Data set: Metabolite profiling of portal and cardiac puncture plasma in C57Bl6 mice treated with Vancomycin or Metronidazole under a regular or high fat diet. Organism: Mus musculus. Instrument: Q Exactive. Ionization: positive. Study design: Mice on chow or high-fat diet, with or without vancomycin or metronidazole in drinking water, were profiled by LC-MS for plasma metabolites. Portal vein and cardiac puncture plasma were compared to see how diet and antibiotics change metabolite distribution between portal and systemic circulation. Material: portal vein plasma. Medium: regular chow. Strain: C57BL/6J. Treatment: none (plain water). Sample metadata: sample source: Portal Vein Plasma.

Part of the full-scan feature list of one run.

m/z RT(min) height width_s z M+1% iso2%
163.132 14.18 7.6e5 20 - - -
79.021 14.19 2.8e6 1 - - -
79.021 14.21 2.9e6 3 - - -
79.021 14.24 2.7e6 1 - - -
79.021 14.29 2.7e6 1 - - -
75.099 14.29 2.7e5 5 - - -
79.021 14.29 2.9e6 5 - - -
259.146 14.35 2.2e5 269 - - -
79.021 14.36 2.8e6 3 - - -
75.099 14.40 2.6e5 2 - - -
171.148 14.43 4.8e5 5 - - -
79.021 14.46 2.8e6 4 - - -
75.099 14.47 2.6e5 6 - - -
163.132 14.52 6.9e5 10 - - -
79.021 14.56 2.7e6 2 - - -
79.021 14.58 2.5e6 1 - - -
75.099 14.61 2.3e5 2 - - -
75.099 14.62 2.6e5 1 - - -
79.021 14.63 2.5e6 2 - - -
167.012 14.64 7.2e5 26 - - -
171.148 14.64 5.0e5 5 - - -
79.021 14.66 2.7e6 3 - - -
163.132 14.66 7.4e5 6 - - -
167.012 14.68 7.4e5 2 - - -
79.021 14.69 2.6e6 4 - - -
171.148 14.72 5.0e5 2 - - -
79.021 14.75 2.5e6 3 - - -
79.021 14.78 2.5e6 2 - - -
144.981 14.79 2.8e5 38 - - -
79.021 14.80 2.4e6 1 - - -
167.012 14.80 7.3e5 43 - - -
79.021 14.84 2.4e6 1 - - -
163.132 14.84 7.3e5 10 - - -
75.100 14.88 2.2e5 2 - - -
79.021 14.89 2.4e6 1 - - -
79.021 14.90 2.3e6 1 - - -
79.021 14.93 2.5e6 4 - - -
102.127 14.95 6.4e5 105 - - -
182.984 14.95 1.3e6 176 - - -
163.132 14.97 7.4e5 27 - - -
171.148 14.99 5.0e5 14 - - -
75.100 15.04 2.5e5 2 - - -
79.021 15.09 2.3e6 1 - - -
79.021 15.11 2.5e6 3 - - -
144.981 15.17 2.9e5 7 - - -
79.021 15.19 2.3e6 3 - - -
206.151 15.21 1.7e6 7 2 18 -
79.021 15.23 2.4e6 3 - - -
171.148 15.23 5.0e5 9 - - -
144.981 15.23 2.6e5 5 1 10 -
100.075 15.23 1.9e5 50 - - -
79.021 15.27 2.2e6 2 - - -
79.021 15.29 2.3e6 3 - - -
79.021 15.34 2.4e6 3 - - -
171.148 15.37 5.2e5 4 - - -
146.979 15.37 2.0e5 144 - - -
163.132 15.38 7.1e5 3 - - -
79.021 15.38 2.5e6 1 - - -
75.099 15.38 2.6e5 1 - - -
79.021 15.40 2.4e6 4 - - -
79.021 15.46 2.5e6 3 - - -
171.148 15.50 5.1e5 5 - - -
79.021 15.51 2.3e6 2 - - -
79.021 15.52 2.2e6 1 - - -
171.148 15.57 4.8e5 4 - - -
79.021 15.58 2.4e6 2 - - -
75.099 15.58 2.6e5 4 - - -
167.012 15.59 7.3e5 35 - - -
182.984 15.60 1.3e6 37 - - -
79.021 15.61 2.2e6 2 - - -
171.148 15.63 5.0e5 23 - - -
146.979 15.71 2.0e5 20 - - -
79.021 15.71 2.2e6 3 - - -
79.021 15.73 2.0e6 1 - - -
100.075 15.78 1.9e5 13 - - -
144.981 15.83 2.9e5 44 - - -
79.021 15.87 2.1e6 3 - - -
182.984 15.87 1.3e6 11 - - -
